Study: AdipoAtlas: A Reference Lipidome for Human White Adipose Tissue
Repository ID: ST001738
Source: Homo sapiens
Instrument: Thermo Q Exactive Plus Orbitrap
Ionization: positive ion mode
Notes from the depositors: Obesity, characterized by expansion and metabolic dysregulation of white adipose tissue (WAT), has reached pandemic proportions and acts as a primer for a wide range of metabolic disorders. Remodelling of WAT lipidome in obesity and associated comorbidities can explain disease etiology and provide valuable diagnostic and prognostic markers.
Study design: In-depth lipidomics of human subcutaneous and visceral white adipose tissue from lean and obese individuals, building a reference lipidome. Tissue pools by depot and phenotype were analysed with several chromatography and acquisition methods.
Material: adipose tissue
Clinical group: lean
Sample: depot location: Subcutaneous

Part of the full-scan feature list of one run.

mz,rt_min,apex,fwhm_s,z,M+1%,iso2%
215.089,22.59,2.1e6,6,-,-,-
810.754,22.60,2.2e7,13,1,55,-
100.199,22.60,9.9e6,15,-,-,-
100.198,22.60,3.7e6,9,-,-,-
102.128,22.60,8.3e7,3,-,-,-
922.734,22.60,3.3e6,61,1,34,-
158.027,22.63,2.4e7,6,-,-,-
144.982,22.64,6.0e6,15,-,-,-
841.725,22.64,4.5e6,17,1,65,21
141.000,22.65,7.0e6,4,-,-,-
214.084,22.65,2.0e6,6,-,-,-
839.779,22.66,4.9e6,15,1,22,-
141.000,22.69,6.9e6,3,-,-,-
214.095,22.69,1.9e6,31,-,-,-
103.132,22.70,5.7e6,2,-,-,-
860.770,22.70,2.1e6,14,-,-,-
100.088,22.71,1.3e7,10,-,-,-
886.785,22.73,2.0e6,15,-,-,-
102.978,22.73,3.9e6,13,-,-,-
883.715,22.73,3.6e6,32,1,68,-
100.198,22.73,2.7e6,4,-,-,-
103.090,22.73,2.5e6,19,-,-,-
867.741,22.75,9.5e6,31,1,67,20
215.089,22.76,2.4e6,12,-,-,-
100.198,22.79,2.2e6,10,-,-,-
102.128,22.80,9.2e7,5,-,-,-
214.084,22.80,2.1e6,11,-,-,-
141.000,22.81,7.3e6,7,-,-,-
102.128,22.83,9.3e7,2,-,-,-
100.076,22.84,4.0e6,17,-,-,-
909.730,22.84,2.7e6,45,-,-,-
141.000,22.85,6.6e6,2,-,-,-
103.132,22.86,7.0e6,5,-,-,-
891.810,22.86,6.2e6,15,1,20,-
146.980,22.86,3.2e6,7,-,-,-
158.027,22.87,2.5e7,12,-,-,-
893.757,22.87,6.8e6,44,1,68,23
214.084,22.87,2.2e6,8,-,-,-
215.089,22.87,2.2e6,7,-,-,-
102.128,22.88,9.8e7,2,-,-,-
144.982,22.88,6.3e6,9,-,-,-
100.076,22.89,3.8e6,3,-,-,-
214.095,22.90,2.2e6,12,-,-,-
199.189,22.90,2.1e6,77,1,8,-
158.027,22.94,2.4e7,3,-,-,-
215.089,22.97,2.3e6,8,-,-,-
102.128,22.98,1.1e8,3,-,-,-
141.000,22.98,8.1e6,11,-,-,-
158.027,22.99,2.5e7,3,-,-,-
103.956,23.00,2.1e6,5,-,-,-
158.027,23.02,2.5e7,2,-,-,-
100.199,23.02,3.0e6,3,-,-,-
214.084,23.02,2.3e6,13,-,-,-
149.023,23.03,2.6e6,22,-,-,-
100.199,23.07,2.4e6,3,-,-,-
146.981,23.09,3.3e6,4,-,-,-
141.000,23.10,8.0e6,4,-,-,-
214.085,23.10,2.6e6,4,-,-,-
103.956,23.10,2.1e6,9,-,-,-
144.982,23.11,8.0e6,13,-,-,-
146.980,23.11,3.7e6,15,-,-,-
214.084,23.12,2.4e6,13,-,-,-
100.199,23.12,2.1e6,3,-,-,-
215.089,23.13,2.4e6,4,-,-,-
159.011,23.15,2.4e6,62,-,-,-
103.089,23.15,1.9e6,5,-,-,-
102.128,23.16,1.1e8,2,-,-,-
149.023,23.17,2.2e6,6,-,-,-
100.199,23.17,2.0e6,3,-,-,-
158.027,23.17,2.6e7,9,-,-,-
215.089,23.18,2.3e6,4,-,-,-
103.090,23.19,3.0e6,3,-,-,-
932.775,23.23,8.1e6,21,1,36,9
102.977,23.23,2.3e6,10,3,10,-
947.746,23.24,4.7e6,24,1,70,24
103.090,23.24,3.7e6,9,-,-,-
102.978,23.24,5.7e6,11,-,-,-
100.076,23.24,4.3e6,24,-,-,-
931.772,23.25,1.2e7,23,-,-,-
825.773,23.25,5.7e6,12,-,-,-
214.085,23.25,2.0e6,6,-,-,-
914.817,23.29,1.5e7,18,1,64,21
952.833,23.30,4.4e7,12,1,67,-
105.869,23.30,2.1e6,12,-,-,-
954.839,23.32,1.0e7,12,1,23,-
957.788,23.32,5.1e6,17,1,67,24
214.085,23.32,2.2e6,9,-,-,-
950.817,23.33,8.0e6,15,1,63,-
924.801,23.33,4.6e6,11,1,63,-
102.978,23.33,4.0e6,6,-,-,-
973.762,23.34,2.1e6,18,-,-,-
100.076,23.36,4.1e6,18,-,-,-
141.000,23.37,7.9e6,4,-,-,-
146.980,23.37,3.5e6,3,-,-,-
215.089,23.39,2.5e6,12,-,-,-
158.027,23.40,2.6e7,14,1,7,-
144.982,23.40,8.2e6,7,-,-,-
214.095,23.41,2.0e6,24,-,-,-
103.956,23.42,2.3e6,23,-,-,-
212.074,23.44,2.2e6,87,-,-,-
198.185,23.46,1.4e7,89,-,-,-
226.952,23.46,2.4e6,36,-,-,-
216.085,23.47,1.5e7,87,-,-,-
141.000,23.49,8.0e6,4,-,-,-
103.132,23.50,8.8e6,36,-,-,-
338.342,23.50,4.5e6,79,-,-,-
146.980,23.50,4.2e6,9,-,-,-
226.952,23.50,2.6e6,5,-,-,-
214.084,23.50,2.5e6,22,-,-,-
144.982,23.51,8.4e6,13,-,-,-
141.000,23.51,7.7e6,5,-,-,-
149.023,23.51,2.6e6,22,1,11,-
215.089,23.52,2.2e6,6,-,-,-
829.725,23.56,5.2e6,8,1,61,19
845.700,23.56,2.1e6,7,1,55,16
832.735,23.56,1.9e6,7,1,55,-
146.980,23.56,4.0e6,10,-,-,-
871.714,23.58,5.6e6,10,1,61,19
827.780,23.61,5.1e7,9,1,50,14
855.741,23.62,1.5e7,12,1,61,20
826.776,23.63,2.7e7,9,-,-,-
851.829,23.63,2.5e6,6,-,-,-
551.503,23.65,5.2e6,10,1,35,-
100.076,23.68,3.6e6,32,-,-,-
141.000,23.69,5.3e6,6,-,-,-
212.694,23.69,2.0e6,11,2,20,-
851.832,23.69,3.2e6,9,-,-,-
219.198,23.70,3.3e6,4,-,-,-
158.027,23.72,1.6e7,3,-,-,-
578.522,23.73,5.1e6,16,-,-,-
881.756,23.75,1.9e7,40,1,64,20
577.519,23.75,1.2e7,16,-,-,-
219.198,23.75,4.1e6,4,-,-,-
219.449,23.76,2.4e6,23,-,-,-
100.423,23.77,1.1e7,5,-,-,-
100.311,23.77,6.1e6,5,-,-,-
100.422,23.77,4.0e6,4,-,-,-
879.811,23.78,6.8e7,23,1,18,-
850.828,23.78,3.2e6,6,-,-,-
876.744,23.80,3.6e6,22,-,-,-
100.423,23.81,1.7e7,3,3,20,-
100.646,23.81,6.9e6,5,-,-,-
100.645,23.81,2.5e6,4,-,-,-
881.816,23.81,2.3e6,14,-,-,-
102.128,23.81,1.4e7,10,-,-,-
897.730,23.81,4.6e6,47,-,-,-
603.534,23.82,6.8e6,22,-,-,-
876.765,23.85,3.5e6,10,-,-,-
100.646,23.86,9.5e6,4,-,-,-
100.645,23.86,3.5e6,4,-,-,-
901.804,23.86,2.4e6,19,-,-,-
902.877,23.87,2.0e6,21,1,66,-
100.535,23.88,7.5e6,7,-,-,-
100.312,23.88,3.6e7,10,-,-,-
100.423,23.88,2.3e7,5,-,-,-
100.422,23.88,9.5e6,3,-,-,-
216.085,23.88,8.7e6,8,-,-,-
100.311,23.89,1.5e7,10,-,-,-
604.538,23.89,3.0e6,17,-,-,-
877.768,23.89,2.6e6,10,-,-,-
158.027,23.90,1.5e7,10,-,-,-
100.423,23.91,2.2e7,8,3,22,-
225.702,23.91,2.0e6,42,1,18,-
100.535,23.92,7.2e6,7,3,18,-
605.541,23.93,2.2e6,12,-,-,-
100.312,23.94,3.5e7,13,3,29,-
158.027,23.96,1.6e7,4,-,-,-
100.758,23.96,4.7e6,13,-,-,-
215.089,23.96,2.2e6,21,-,-,-
926.816,23.97,1.6e7,19,1,65,-
910.781,23.97,3.5e6,32,-,-,-
102.128,23.99,2.5e7,7,-,-,-
911.784,24.01,2.2e6,24,1,35,-
876.859,24.02,2.1e6,12,-,-,-
100.423,24.04,1.6e7,16,-,-,-
102.128,24.05,3.5e7,3,-,-,-
902.779,24.09,1.9e6,4,-,-,-
876.765,24.09,1.9e6,3,1,76,-
102.128,24.11,4.5e7,4,1,9,-
952.832,24.11,8.5e6,16,-,-,-
898.734,24.12,2.7e6,46,-,-,-
158.027,24.13,2.0e7,10,-,-,-
141.000,24.13,7.5e6,8,-,-,-
882.791,24.13,2.8e6,18,1,70,-
902.864,24.13,2.7e6,10,-,-,-
100.312,24.14,2.4e7,5,-,-,-
953.836,24.14,6.0e6,16,1,35,-
102.128,24.17,5.8e7,4,-,-,-
215.089,24.17,2.3e6,5,-,-,-
100.312,24.20,2.2e7,4,-,-,-
158.027,24.22,2.2e7,4,-,-,-
100.076,24.22,4.0e6,5,-,-,-
908.806,24.24,2.6e6,12,-,-,-
102.128,24.25,5.9e7,2,-,-,-
215.089,24.25,2.2e6,8,-,-,-
214.085,24.25,2.0e6,7,-,-,-
216.085,24.26,1.3e7,32,-,-,-
141.000,24.26,7.1e6,3,1,10,-
928.832,24.28,1.1e8,22,1,65,22
103.202,24.28,5.0e6,15,-,-,-
